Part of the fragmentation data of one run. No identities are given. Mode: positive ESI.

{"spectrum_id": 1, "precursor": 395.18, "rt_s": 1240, "mz_array": [134.04, 149.06, 178.54, 191.21, 207.36, 209.17, 218.32, 237.04, 275.23, 289.25, 293.14, 295.21, 302.16, 303.29, 318.18, 320.03, 323.19, 324.21, 335.46, 337.17, 339.06, 341.45, 345.55, 347.38, 349.25, 353.63, 354.28, 358.37, 359.13, 365.09, 376.45, 377.37, 378.44, 387.23, 395.31], "intensity_array": [2, 1, 2, 3, 7, 3, 1, 3, 24, 1, 5, 2, 100, 19, 2, 1, 1, 2, 6, 7, 2, 1, 1, 1, 8, 13, 9, 18, 6, 2, 17, 43, 7, 2, 3]}

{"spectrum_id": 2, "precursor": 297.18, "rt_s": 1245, "mz_array": [131.89, 178.08, 209.09, 219.05, 223.16, 225.14, 237.11, 239.06, 251.04, 253.09, 261.17, 269.02, 279.24], "intensity_array": [14, 5, 1, 1, 1, 5, 1, 1, 100, 2, 2, 30, 13]}

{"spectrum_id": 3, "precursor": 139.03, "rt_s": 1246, "mz_array": [56.88, 68.85, 78.82, 80.88, 82.96, 92.89, 94.86, 96.84, 97.80, 98.82, 108.93, 110.91, 118.05, 120.91, 138.93], "intensity_array": [1, 4, 3, 4, 2, 9, 17, 46, 16, 1, 2, 23, 2, 100, 19]}

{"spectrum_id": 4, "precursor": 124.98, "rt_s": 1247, "mz_array": [55.00, 68.81, 78.85, 80.91, 82.88, 83.73, 84.91, 95.02, 96.92, 106.91, 125.01], "intensity_array": [2, 8, 3, 6, 11, 2, 1, 2, 56, 100, 15]}

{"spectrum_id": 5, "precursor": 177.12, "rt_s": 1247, "mz_array": [56.95, 80.93, 82.85, 88.91, 92.92, 94.86, 96.88, 98.90, 104.75, 107.02, 108.94, 116.86, 118.96, 120.89, 130.96, 133.01, 134.95, 135.90, 144.93, 148.88, 158.97, 176.87], "intensity_array": [1, 3, 2, 3, 2, 9, 1, 3, 3, 21, 5, 3, 11, 41, 7, 3, 46, 4, 3, 49, 100, 2]}

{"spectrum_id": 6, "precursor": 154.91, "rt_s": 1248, "mz_array": [56.39, 68.92, 80.88, 84.90, 92.80, 94.90, 96.95, 98.93, 108.89, 109.90, 110.85, 112.89, 113.84, 118.95, 122.85, 127.01, 136.89, 139.89, 154.94], "intensity_array": [1, 1, 2, 7, 5, 13, 8, 13, 53, 1, 15, 21, 90, 2, 16, 9, 100, 4, 7]}

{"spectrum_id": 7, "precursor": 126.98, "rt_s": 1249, "mz_array": [56.85, 68.89, 70.83, 80.90, 82.79, 84.89, 94.88, 98.89, 108.97, 127.01], "intensity_array": [8, 4, 2, 10, 8, 11, 3, 23, 100, 3]}

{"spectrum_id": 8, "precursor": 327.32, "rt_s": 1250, "mz_array": [98.94, 108.89, 122.96, 133.00, 135.03, 136.86, 138.99, 147.06, 153.01, 173.12, 195.07, 207.03, 208.91, 213.26, 225.23, 226.90, 234.98, 238.90, 250.82, 253.04, 264.22, 266.10, 267.10, 269.13, 271.13, 274.56, 281.07, 282.30, 283.07, 291.23, 297.09, 298.13, 299.07, 309.22, 310.23, 326.99], "intensity_array": [11, 6, 8, 6, 6, 9, 7, 6, 15, 6, 10, 6, 6, 6, 7, 6, 6, 7, 10, 17, 7, 27, 9, 20, 16, 6, 14, 17, 8, 6, 6, 5, 7, 100, 10, 12]}

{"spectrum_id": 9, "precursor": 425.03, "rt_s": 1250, "mz_array": [193.02, 208.98, 235.13, 237.18, 253.32, 255.02, 264.96, 266.90, 268.44, 279.14, 281.00, 283.37, 295.17, 305.15, 306.35, 307.29, 311.25, 321.33, 325.22, 336.99, 344.35, 347.42, 349.18, 350.68, 353.61, 355.32, 362.22, 363.38, 364.55, 365.33, 367.18, 378.87, 383.93, 395.01, 406.72, 407.42], "intensity_array": [11, 9, 15, 18, 15, 20, 20, 18, 11, 18, 21, 11, 67, 12, 41, 31, 10, 10, 14, 10, 9, 23, 11, 13, 12, 16, 9, 22, 22, 47, 51, 41, 34, 9, 54, 100]}

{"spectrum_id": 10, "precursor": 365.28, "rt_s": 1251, "mz_array": [122.97, 136.89, 165.06, 176.99, 179.08, 192.98, 203.25, 213.09, 216.83, 221.20, 227.19, 235.03, 237.24, 247.11, 249.23, 251.13, 259.11, 261.32, 265.00, 266.11, 277.23, 289.28, 291.22, 293.18, 294.15, 295.18, 303.18, 304.19, 305.11, 307.18, 319.05, 321.12, 324.29, 329.11, 337.23, 347.17], "intensity_array": [6, 3, 3, 6, 5, 3, 3, 4, 3, 3, 4, 3, 5, 3, 2, 5, 4, 7, 7, 4, 33, 5, 5, 23, 4, 3, 10, 7, 18, 36, 59, 4, 6, 16, 20, 100]}

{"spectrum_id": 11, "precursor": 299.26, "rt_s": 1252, "mz_array": [98.88, 99.98, 109.14, 117.11, 118.99, 123.11, 141.86, 174.92, 183.04, 197.31, 198.96, 200.11, 211.07, 214.08, 224.96, 233.11, 238.08, 239.17, 240.02, 241.09, 243.19, 251.04, 252.29, 253.15, 254.18, 255.26, 256.01, 257.10, 258.10, 263.18, 268.31, 271.26, 279.28, 281.12, 282.28, 288.94], "intensity_array": [52, 7, 9, 9, 5, 5, 5, 5, 13, 6, 13, 6, 11, 8, 14, 6, 35, 24, 7, 16, 8, 9, 23, 54, 48, 17, 6, 9, 11, 19, 100, 53, 6, 96, 25, 9]}

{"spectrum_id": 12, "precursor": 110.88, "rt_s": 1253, "mz_array": [54.72, 68.86, 80.99, 82.87, 90.35, 92.88, 99.21, 110.94], "intensity_array": [2, 19, 1, 14, 100, 12, 19, 16]}

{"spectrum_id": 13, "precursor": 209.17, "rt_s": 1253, "mz_array": [80.86, 82.89, 92.91, 95.04, 96.89, 100.97, 106.93, 108.95, 110.91, 112.97, 120.94, 123.01, 125.01, 126.94, 132.89, 135.05, 137.02, 138.83, 145.00, 146.81, 148.99, 150.88, 153.09, 162.98, 164.98, 166.91, 167.97, 172.85, 176.98, 180.96, 185.86, 186.55, 191.07, 193.10, 193.99, 209.22], "intensity_array": [2, 2, 6, 4, 2, 2, 5, 6, 5, 7, 10, 5, 11, 2, 2, 22, 8, 6, 3, 3, 24, 24, 31, 23, 6, 21, 42, 9, 5, 15, 2, 2, 100, 25, 8, 12]}

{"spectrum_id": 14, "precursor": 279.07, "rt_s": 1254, "mz_array": [108.83, 110.89, 120.98, 122.86, 134.93, 136.98, 147.13, 148.86, 151.00, 153.00, 160.81, 162.95, 165.02, 166.97, 169.12, 177.04, 179.04, 190.90, 201.17, 203.15, 205.07, 208.92, 215.04, 217.12, 219.12, 221.09, 223.06, 233.16, 235.15, 236.18, 237.19, 237.99, 243.21, 251.13, 261.12, 279.20], "intensity_array": [8, 4, 4, 9, 4, 8, 5, 5, 6, 3, 4, 7, 9, 6, 3, 15, 7, 8, 8, 12, 6, 6, 7, 5, 17, 44, 6, 16, 9, 10, 22, 8, 36, 3, 100, 3]}

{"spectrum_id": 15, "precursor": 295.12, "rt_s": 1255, "mz_array": [108.90, 112.92, 122.83, 137.06, 148.92, 150.95, 153.09, 163.15, 169.03, 175.19, 176.95, 179.01, 180.98, 191.13, 195.06, 206.51, 207.15, 217.04, 220.41, 221.12, 230.86, 233.19, 234.98, 236.96, 237.97, 239.16, 241.05, 249.18, 251.23, 253.04, 254.11, 259.12, 265.20, 267.08, 272.95, 277.09], "intensity_array": [5, 3, 19, 8, 6, 3, 3, 7, 5, 4, 6, 5, 6, 4, 5, 4, 8, 5, 3, 11, 3, 7, 12, 25, 3, 6, 3, 11, 6, 4, 5, 15, 3, 6, 3, 100]}

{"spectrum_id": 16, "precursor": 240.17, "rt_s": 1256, "mz_array": [70.91, 78.74, 80.93, 82.96, 84.89, 94.94, 97.04, 98.94, 108.94, 115.67, 118.84, 123.00, 133.84, 139.97, 154.03, 162.16, 165.11, 166.22, 167.93, 174.08, 181.04, 182.12, 183.03, 192.07, 193.91, 197.03, 198.06, 198.92, 204.30, 212.16, 222.13, 224.35, 225.04, 230.90, 231.56, 240.21], "intensity_array": [3, 3, 22, 15, 11, 71, 5, 2, 100, 2, 2, 21, 2, 4, 2, 2, 5, 3, 3, 3, 2, 9, 84, 8, 4, 12, 11, 18, 5, 16, 21, 4, 4, 2, 3, 39]}

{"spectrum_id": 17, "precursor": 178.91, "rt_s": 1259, "mz_array": [56.92, 80.91, 82.97, 84.95, 92.90, 94.76, 106.88, 108.95, 118.96, 121.00, 122.20, 122.97, 133.09, 134.94, 136.88, 137.85, 142.93, 146.95, 149.98, 151.00, 160.91, 179.18], "intensity_array": [3, 2, 2, 1, 2, 6, 5, 9, 5, 24, 1, 14, 12, 9, 100, 24, 1, 2, 3, 19, 62, 4]}

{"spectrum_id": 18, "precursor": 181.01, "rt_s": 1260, "mz_array": [80.73, 93.11, 94.89, 96.90, 107.02, 108.84, 110.91, 119.02, 120.90, 122.88, 123.93, 124.98, 135.03, 136.97, 138.89, 139.94, 144.97, 151.71, 153.06, 159.89, 162.98, 166.12, 181.09], "intensity_array": [3, 3, 6, 3, 4, 3, 10, 2, 21, 72, 3, 10, 42, 9, 53, 19, 2, 2, 27, 2, 100, 2, 4]}

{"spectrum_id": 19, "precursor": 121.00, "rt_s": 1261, "mz_array": [78.98, 90.95, 92.94, 99.92, 102.93, 104.89, 120.93], "intensity_array": [9, 1, 100, 1, 3, 32, 59]}

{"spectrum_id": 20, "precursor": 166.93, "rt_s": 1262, "mz_array": [70.84, 80.85, 82.91, 84.77, 92.98, 94.86, 95.88, 96.96, 100.41, 106.96, 108.95, 110.95, 120.96, 121.97, 122.97, 123.86, 124.90, 125.93, 134.93, 137.90, 138.97, 146.07, 149.02, 151.17, 166.75], "intensity_array": [1, 4, 2, 2, 4, 14, 2, 5, 2, 27, 34, 26, 34, 4, 29, 3, 30, 24, 2, 1, 31, 1, 100, 2, 4]}

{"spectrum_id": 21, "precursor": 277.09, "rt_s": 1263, "mz_array": [121.00, 123.04, 125.04, 133.05, 146.95, 149.03, 153.00, 154.85, 160.98, 163.12, 171.02, 177.00, 179.05, 181.15, 189.07, 191.02, 193.01, 195.09, 199.08, 201.07, 202.97, 205.16, 213.02, 215.05, 216.97, 219.04, 221.13, 231.14, 233.12, 235.16, 236.11, 241.12, 247.23, 249.10, 259.15], "intensity_array": [2, 4, 1, 2, 2, 1, 1, 1, 3, 2, 2, 5, 3, 1, 3, 1, 4, 1, 2, 2, 3, 3, 1, 2, 3, 14, 2, 15, 3, 100, 10, 4, 3, 5, 29]}

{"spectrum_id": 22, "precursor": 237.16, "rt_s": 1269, "mz_array": [94.85, 98.79, 106.95, 109.05, 110.98, 112.87, 120.88, 123.00, 124.88, 132.89, 135.11, 136.95, 139.02, 144.97, 146.84, 149.09, 151.04, 152.98, 159.11, 161.01, 163.04, 167.11, 173.06, 174.45, 175.05, 177.04, 179.03, 181.00, 190.99, 193.02, 195.03, 195.97, 201.12, 208.98, 219.03, 222.16], "intensity_array": [3, 3, 3, 13, 1, 3, 5, 13, 8, 4, 7, 4, 1, 2, 3, 5, 6, 1, 3, 5, 13, 3, 2, 1, 5, 22, 21, 5, 14, 5, 18, 19, 13, 14, 100, 2]}

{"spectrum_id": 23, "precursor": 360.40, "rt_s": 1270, "mz_array": [114.95, 116.89, 118.98, 136.00, 163.99, 240.22, 242.24, 268.25, 299.35, 318.98, 342.16, 342.94], "intensity_array": [1, 6, 37, 3, 1, 100, 11, 3, 1, 3, 3, 2]}

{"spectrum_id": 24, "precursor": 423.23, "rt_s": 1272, "mz_array": [192.36, 205.06, 220.95, 223.15, 235.08, 237.09, 239.02, 240.08, 247.48, 253.14, 265.17, 271.17, 277.13, 279.18, 291.09, 293.25, 295.30, 297.10, 299.20, 307.07, 321.19, 323.15, 335.22, 349.14, 351.11, 359.45, 361.24, 363.26, 365.22, 369.34, 377.38, 379.23, 381.05, 387.02, 405.33, 414.91], "intensity_array": [6, 6, 5, 7, 4, 5, 7, 5, 4, 9, 6, 7, 11, 5, 10, 9, 5, 4, 5, 6, 7, 8, 11, 9, 7, 7, 9, 45, 45, 10, 10, 7, 4, 24, 100, 6]}

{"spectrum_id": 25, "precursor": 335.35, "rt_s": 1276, "mz_array": [109.10, 122.98, 137.11, 163.17, 164.86, 179.11, 192.87, 197.09, 203.28, 206.95, 209.16, 220.97, 223.04, 233.30, 235.04, 247.11, 249.18, 252.97, 259.00, 263.07, 270.95, 273.11, 274.17, 275.19, 276.08, 277.09, 279.12, 289.20, 291.13, 293.18, 293.92, 299.27, 307.18, 317.22, 319.32, 335.26], "intensity_array": [3, 5, 2, 4, 2, 3, 4, 5, 5, 2, 4, 3, 4, 3, 3, 37, 2, 2, 2, 2, 3, 6, 8, 6, 3, 17, 4, 10, 4, 5, 6, 8, 3, 100, 3, 8]}

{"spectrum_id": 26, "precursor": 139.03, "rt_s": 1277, "mz_array": [56.89, 68.79, 78.86, 80.87, 82.87, 92.93, 94.90, 96.01, 96.93, 97.82, 110.26, 110.90, 120.92, 124.02, 138.98], "intensity_array": [1, 4, 2, 5, 2, 10, 15, 1, 45, 10, 1, 19, 100, 1, 9]}

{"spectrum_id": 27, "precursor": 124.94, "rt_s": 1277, "mz_array": [54.93, 66.74, 68.88, 78.73, 80.79, 82.91, 96.83, 106.85, 124.92], "intensity_array": [2, 1, 7, 3, 8, 16, 69, 100, 19]}

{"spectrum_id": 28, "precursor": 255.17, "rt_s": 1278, "mz_array": [94.86, 108.96, 112.92, 120.99, 122.91, 124.69, 128.96, 136.96, 144.94, 149.11, 151.13, 153.15, 154.92, 156.98, 167.02, 171.09, 173.02, 177.05, 179.11, 180.90, 184.92, 186.92, 191.04, 194.48, 195.11, 196.90, 198.98, 209.03, 211.18, 212.37, 213.09, 213.97, 218.98, 227.23, 237.16, 240.21], "intensity_array": [7, 10, 8, 4, 7, 6, 4, 8, 4, 7, 6, 8, 5, 4, 22, 5, 4, 6, 5, 6, 11, 3, 7, 11, 39, 13, 5, 24, 5, 5, 16, 18, 22, 20, 100, 6]}

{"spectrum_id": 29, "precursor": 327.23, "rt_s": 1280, "mz_array": [98.92, 121.05, 132.86, 136.92, 154.95, 181.04, 185.33, 186.18, 187.04, 189.14, 195.09, 197.08, 199.09, 209.12, 211.01, 215.03, 217.15, 226.07, 235.30, 239.03, 247.33, 251.10, 253.11, 256.73, 266.26, 267.17, 269.12, 281.14, 282.26, 286.05, 291.14, 296.32, 308.95, 309.56, 310.45, 327.38], "intensity_array": [10, 9, 12, 10, 7, 7, 12, 100, 24, 8, 11, 7, 13, 11, 18, 12, 19, 7, 9, 9, 11, 9, 34, 10, 35, 18, 12, 20, 41, 10, 20, 7, 59, 13, 9, 10]}

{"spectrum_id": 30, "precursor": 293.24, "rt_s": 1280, "mz_array": [108.97, 120.99, 123.01, 133.23, 139.07, 148.97, 154.97, 163.14, 175.17, 177.13, 178.08, 179.00, 182.97, 192.85, 197.16, 199.12, 203.01, 205.19, 206.88, 215.19, 217.14, 219.06, 221.24, 229.19, 233.03, 235.04, 237.27, 238.89, 247.04, 251.30, 251.91, 257.32, 264.28, 264.98, 270.05, 275.26], "intensity_array": [4, 6, 13, 5, 3, 3, 5, 14, 7, 9, 3, 5, 5, 10, 3, 3, 3, 18, 4, 3, 6, 3, 3, 5, 26, 40, 9, 4, 18, 6, 7, 18, 4, 5, 5, 100]}

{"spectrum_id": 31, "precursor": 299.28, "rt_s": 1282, "mz_array": [94.95, 98.95, 99.82, 108.94, 116.92, 122.93, 126.96, 164.99, 169.01, 178.97, 198.03, 202.98, 205.00, 211.79, 225.11, 235.20, 238.03, 239.04, 240.24, 240.99, 248.64, 250.26, 251.07, 253.11, 254.18, 255.09, 256.04, 257.08, 258.06, 263.13, 268.30, 271.28, 278.39, 281.11, 282.31, 299.10], "intensity_array": [4, 56, 10, 4, 8, 6, 4, 4, 7, 6, 5, 3, 6, 7, 6, 12, 15, 25, 25, 5, 4, 5, 5, 38, 54, 9, 5, 12, 20, 13, 64, 37, 5, 100, 17, 3]}

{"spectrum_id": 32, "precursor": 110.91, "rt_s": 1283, "mz_array": [68.90, 82.89, 90.26, 92.98, 99.29, 110.98], "intensity_array": [18, 12, 100, 8, 18, 12]}

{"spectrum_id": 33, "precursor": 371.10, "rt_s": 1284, "mz_array": [120.96, 132.86, 149.17, 176.92, 188.93, 211.07, 238.87, 241.00, 254.97, 265.34, 268.25, 269.13, 282.98, 297.00, 309.28, 311.27, 312.35, 313.15, 315.21, 317.32, 324.88, 325.48, 326.45, 329.56, 335.14, 353.16, 354.98], "intensity_array": [1, 1, 2, 1, 1, 1, 1, 1, 1, 3, 7, 3, 1, 3, 2, 2, 1, 1, 1, 1, 6, 11, 4, 3, 2, 20, 100]}

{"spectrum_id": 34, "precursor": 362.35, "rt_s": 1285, "mz_array": [115.55, 116.98, 118.10, 118.88, 119.90, 120.84, 127.93, 136.07, 137.02, 170.85, 177.52, 205.93, 221.18, 240.27, 241.24, 242.20, 243.21, 244.34, 261.31, 273.96, 275.02, 282.27, 287.75, 295.28, 300.37, 301.34, 302.12, 304.99, 316.28, 317.12, 321.02, 327.11, 333.97, 344.20, 345.15, 362.57], "intensity_array": [3, 5, 7, 41, 51, 12, 1, 2, 1, 1, 1, 2, 1, 16, 100, 71, 18, 18, 2, 2, 4, 1, 1, 1, 2, 4, 3, 2, 2, 1, 5, 1, 1, 18, 6, 1]}

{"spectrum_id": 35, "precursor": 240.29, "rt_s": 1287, "mz_array": [70.92, 78.75, 80.79, 82.84, 84.91, 93.02, 94.82, 95.77, 96.87, 108.94, 112.96, 122.96, 124.02, 156.11, 158.06, 162.04, 165.04, 177.06, 178.31, 181.52, 182.34, 182.99, 184.13, 195.05, 195.97, 198.05, 198.96, 204.13, 204.89, 210.59, 212.03, 212.99, 219.66, 222.12, 231.10, 240.18], "intensity_array": [2, 2, 15, 17, 6, 2, 53, 2, 6, 100, 2, 14, 2, 2, 4, 2, 9, 2, 3, 7, 4, 84, 7, 2, 2, 3, 13, 2, 2, 2, 15, 3, 2, 22, 2, 87]}

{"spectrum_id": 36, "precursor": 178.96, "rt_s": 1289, "mz_array": [70.92, 80.96, 92.99, 94.87, 106.97, 108.40, 109.03, 118.94, 120.95, 122.98, 132.96, 134.92, 135.89, 136.91, 137.82, 143.00, 150.93, 160.97, 179.15], "intensity_array": [1, 1, 2, 7, 7, 2, 8, 8, 22, 12, 10, 6, 2, 100, 32, 1, 20, 82, 2]}

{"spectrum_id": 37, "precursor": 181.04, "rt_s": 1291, "mz_array": [66.79, 80.90, 82.75, 84.91, 92.87, 94.91, 96.97, 98.90, 106.98, 108.89, 110.84, 112.95, 120.98, 122.81, 125.01, 135.00, 137.02, 138.91, 139.83, 145.06, 148.81, 152.94, 163.00, 165.88, 181.03], "intensity_array": [1, 3, 1, 3, 2, 5, 2, 3, 10, 5, 5, 1, 33, 76, 5, 28, 11, 33, 10, 5, 3, 13, 100, 1, 8]}

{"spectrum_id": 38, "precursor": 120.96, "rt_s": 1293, "mz_array": [78.93, 92.90, 104.90, 106.02, 119.02, 120.95], "intensity_array": [7, 100, 40, 1, 1, 41]}

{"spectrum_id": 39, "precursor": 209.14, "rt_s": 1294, "mz_array": [79.03, 81.07, 82.96, 92.81, 94.91, 96.74, 105.03, 107.00, 108.90, 111.00, 112.90, 121.00, 123.01, 124.84, 132.97, 134.91, 136.85, 138.98, 144.95, 147.01, 149.00, 151.03, 152.93, 163.08, 166.89, 167.92, 173.05, 177.01, 178.82, 181.15, 188.32, 191.02, 192.48, 193.17, 194.18, 209.09], "intensity_array": [2, 2, 4, 5, 6, 3, 3, 11, 9, 4, 3, 7, 6, 18, 7, 24, 4, 9, 2, 2, 26, 21, 100, 32, 33, 29, 15, 5, 2, 35, 3, 85, 3, 15, 3, 11]}

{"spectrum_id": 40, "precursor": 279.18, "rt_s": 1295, "mz_array": [95.04, 104.88, 108.84, 113.11, 121.10, 123.03, 134.99, 137.01, 146.98, 150.72, 153.12, 162.95, 165.10, 174.83, 177.10, 179.01, 187.06, 191.02, 195.08, 201.03, 203.08, 208.97, 215.18, 217.15, 219.16, 221.05, 223.08, 233.07, 233.96, 235.23, 237.08, 238.13, 243.21, 251.04, 261.09, 279.24], "intensity_array": [7, 3, 4, 8, 9, 9, 7, 8, 5, 5, 4, 6, 7, 6, 22, 10, 15, 7, 4, 10, 4, 8, 7, 3, 8, 45, 7, 20, 4, 14, 22, 27, 26, 11, 100, 6]}

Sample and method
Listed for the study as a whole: Echinacea purpurea, Withania somnifera, Actaea racemosa
Instrument: LTQ XL
Material: aerial parts
Project: Analysis of botanicals and botanical supplements by LC-MS/MS-based molecular networking: approaches for annotating plant metabolites and authentication
